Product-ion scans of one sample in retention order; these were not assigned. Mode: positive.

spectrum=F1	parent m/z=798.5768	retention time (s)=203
|| M/Z || INTENSITY ||
|| 136.041 || 60 ||
|| 149.021 || 76 ||
|| 149.131 || 11 ||
|| 167.033 || 28 ||
|| 191.178 || 11 ||
|| 261.148 || 18 ||
|| 273.262 || 17 ||
|| 279.156 || 41 ||
|| 391.284 || 482 ||
|| 406.999 || 12 ||
|| 408.293 || 1000 ||
|| 798.574 || 205 ||

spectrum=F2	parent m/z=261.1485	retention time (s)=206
|| M/Z || INTENSITY ||
|| 59.065 || 56 ||
|| 98.974 || 1000 ||
|| 98.985 || 146 ||
|| 99.978 || 464 ||
|| 140.003 || 500 ||
|| 141.004 || 371 ||
|| 158.995 || 593 ||
|| 159.029 || 232 ||
|| 159.999 || 163 ||
|| 160.010 || 70 ||
|| 160.024 || 46 ||
|| 160.035 || 93 ||
|| 178.074 || 98 ||
|| 201.099 || 52 ||
|| 220.054 || 55 ||
|| 244.159 || 172 ||

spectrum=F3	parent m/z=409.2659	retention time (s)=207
|| M/Z || INTENSITY ||
|| 57.074 || 32 ||
|| 81.069 || 34 ||
|| 93.073 || 39 ||
|| 107.085 || 35 ||
|| 113.133 || 56 ||
|| 136.044 || 89 ||
|| 136.122 || 46 ||
|| 137.041 || 33 ||
|| 149.023 || 847 ||
|| 149.130 || 42 ||
|| 150.025 || 463 ||
|| 167.034 || 105 ||
|| 168.037 || 55 ||
|| 191.178 || 35 ||
|| 261.142 || 33 ||
|| 274.259 || 42 ||
|| 280.167 || 39 ||
|| 317.286 || 128 ||
|| 349.240 || 935 ||
|| 350.246 || 53 ||
|| 391.346 || 81 ||
|| 392.287 || 1000 ||

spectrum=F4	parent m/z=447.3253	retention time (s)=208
|| M/Z || INTENSITY ||
|| 59.063 || 1000 ||
|| 149.019 || 133 ||
|| 280.958 || 35 ||
|| 301.126 || 73 ||
|| 320.950 || 76 ||
|| 342.984 || 59 ||
|| 386.764 || 62 ||
|| 387.215 || 83 ||
|| 387.234 || 42 ||
|| 387.257 || 111 ||
|| 406.354 || 43 ||
|| 411.240 || 257 ||
|| 412.306 || 64 ||

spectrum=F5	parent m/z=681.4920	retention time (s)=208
|| M/Z || INTENSITY ||
|| 59.062 || 6 ||
|| 89.057 || 5 ||
|| 133.084 || 13 ||
|| 133.092 || 11 ||
|| 175.102 || 11 ||
|| 177.115 || 24 ||
|| 291.189 || 9 ||
|| 323.222 || 20 ||
|| 547.245 || 19 ||
|| 559.230 || 19 ||
|| 577.263 || 7 ||
|| 619.244 || 14 ||
|| 621.232 || 112 ||
|| 638.328 || 7 ||
|| 645.609 || 21 ||
|| 664.453 || 113 ||
|| 664.484 || 14 ||
|| 672.953 || 14 ||
|| 672.984 || 28 ||
|| 679.324 || 14 ||
|| 681.493 || 1000 ||

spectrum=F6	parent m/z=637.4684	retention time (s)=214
|| M/Z || INTENSITY ||
|| 133.089 || 49 ||
|| 239.046 || 22 ||
|| 243.150 || 27 ||
|| 337.025 || 80 ||
|| 359.374 || 51 ||
|| 393.084 || 60 ||
|| 413.273 || 25 ||
|| 449.149 || 73 ||
|| 469.126 || 49 ||
|| 517.331 || 27 ||
|| 525.183 || 186 ||
|| 577.271 || 26 ||
|| 577.359 || 40 ||
|| 581.243 || 780 ||
|| 628.953 || 85 ||
|| 629.471 || 27 ||
|| 637.466 || 1000 ||

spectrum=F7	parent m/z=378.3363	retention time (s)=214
|| M/Z || INTENSITY ||
|| 71.092 || 59 ||
|| 72.089 || 30 ||
|| 83.089 || 57 ||
|| 85.041 || 26 ||
|| 100.112 || 306 ||
|| 149.023 || 1000 ||
|| 150.026 || 543 ||
|| 167.034 || 220 ||
|| 168.037 || 204 ||
|| 255.983 || 33 ||
|| 256.971 || 89 ||
|| 257.964 || 163 ||
|| 262.040 || 79 ||
|| 279.161 || 225 ||
|| 280.168 || 299 ||
|| 317.036 || 25 ||
|| 317.984 || 62 ||
|| 337.266 || 38 ||
|| 343.309 || 58 ||
|| 343.321 || 77 ||
|| 361.314 || 172 ||
|| 378.332 || 556 ||

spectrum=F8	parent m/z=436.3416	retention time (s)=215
|| M/Z || INTENSITY ||
|| 57.072 || 9 ||
|| 59.061 || 12 ||
|| 71.087 || 14 ||
|| 88.115 || 11 ||
|| 89.060 || 7 ||
|| 113.132 || 22 ||
|| 133.084 || 10 ||
|| 149.023 || 416 ||
|| 167.034 || 73 ||
|| 195.126 || 18 ||
|| 261.040 || 10 ||
|| 261.148 || 38 ||
|| 279.158 || 101 ||
|| 365.317 || 23 ||
|| 365.336 || 10 ||
|| 377.126 || 23 ||
|| 383.333 || 49 ||
|| 391.285 || 500 ||
|| 395.278 || 14 ||
|| 401.343 || 80 ||
|| 419.371 || 166 ||
|| 436.343 || 1000 ||

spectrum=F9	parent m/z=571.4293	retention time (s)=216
|| M/Z || INTENSITY ||
|| 89.060 || 33 ||
|| 133.085 || 48 ||
|| 141.164 || 9 ||
|| 175.098 || 10 ||
|| 177.110 || 47 ||
|| 199.122 || 12 ||
|| 221.139 || 26 ||
|| 265.164 || 10 ||
|| 301.143 || 16 ||
|| 309.200 || 9 ||
|| 341.347 || 27 ||
|| 385.359 || 13 ||
|| 413.266 || 116 ||
|| 428.256 || 19 ||
|| 436.778 || 29 ||
|| 485.296 || 17 ||
|| 547.333 || 24 ||
|| 554.420 || 9 ||
|| 561.461 || 8 ||
|| 562.919 || 289 ||
|| 563.427 || 8 ||
|| 571.431 || 1000 ||

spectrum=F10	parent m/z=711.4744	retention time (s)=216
|| M/Z || INTENSITY ||
|| 59.062 || 217 ||
|| 219.174 || 600 ||
|| 413.262 || 85 ||
|| 413.288 || 71 ||
|| 414.271 || 80 ||
|| 414.307 || 19 ||
|| 582.837 || 18 ||
|| 638.385 || 51 ||
|| 651.157 || 44 ||
|| 651.309 || 34 ||
|| 676.418 || 43 ||
|| 694.454 || 155 ||
|| 709.041 || 17 ||
|| 709.079 || 20 ||
|| 711.470 || 1000 ||

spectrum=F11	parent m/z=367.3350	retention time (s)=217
|| M/Z || INTENSITY ||
|| 81.069 || 15 ||
|| 88.083 || 20 ||
|| 88.113 || 856 ||
|| 89.116 || 293 ||
|| 131.085 || 15 ||
|| 133.102 || 38 ||
|| 135.113 || 14 ||
|| 145.100 || 43 ||
|| 147.115 || 27 ||
|| 149.022 || 19 ||
|| 159.115 || 42 ||
|| 199.152 || 13 ||
|| 227.180 || 14 ||
|| 241.192 || 16 ||
|| 263.022 || 17 ||
|| 279.095 || 13 ||
|| 280.095 || 18 ||
|| 287.278 || 13 ||
|| 301.145 || 15 ||
|| 309.161 || 17 ||
|| 322.309 || 74 ||
|| 367.334 || 1000 ||

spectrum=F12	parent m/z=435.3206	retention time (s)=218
|| M/Z || INTENSITY ||
|| 59.062 || 294 ||
|| 127.088 || 10 ||
|| 211.072 || 9 ||
|| 212.076 || 21 ||
|| 217.200 || 9 ||
|| 249.161 || 12 ||
|| 273.227 || 10 ||
|| 306.120 || 10 ||
|| 310.313 || 10 ||
|| 314.960 || 10 ||
|| 352.185 || 18 ||
|| 362.186 || 22 ||
|| 375.259 || 129 ||
|| 377.255 || 9 ||
|| 390.282 || 11 ||
|| 391.286 || 12 ||
|| 400.242 || 20 ||
|| 400.326 || 21 ||
|| 418.234 || 9 ||
|| 418.288 || 12 ||
|| 418.328 || 12 ||
|| 435.326 || 1000 ||

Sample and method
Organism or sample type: Homo sapiens
Run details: medium: delipidated serum DMEM; dose: 200 µM oleate for 24 h; treatment: BSA-oleate; material: HuH-7_Lok liver cell line cells; strain: HuH-7_Lok; genotype: non-targeting shRNA control
Project: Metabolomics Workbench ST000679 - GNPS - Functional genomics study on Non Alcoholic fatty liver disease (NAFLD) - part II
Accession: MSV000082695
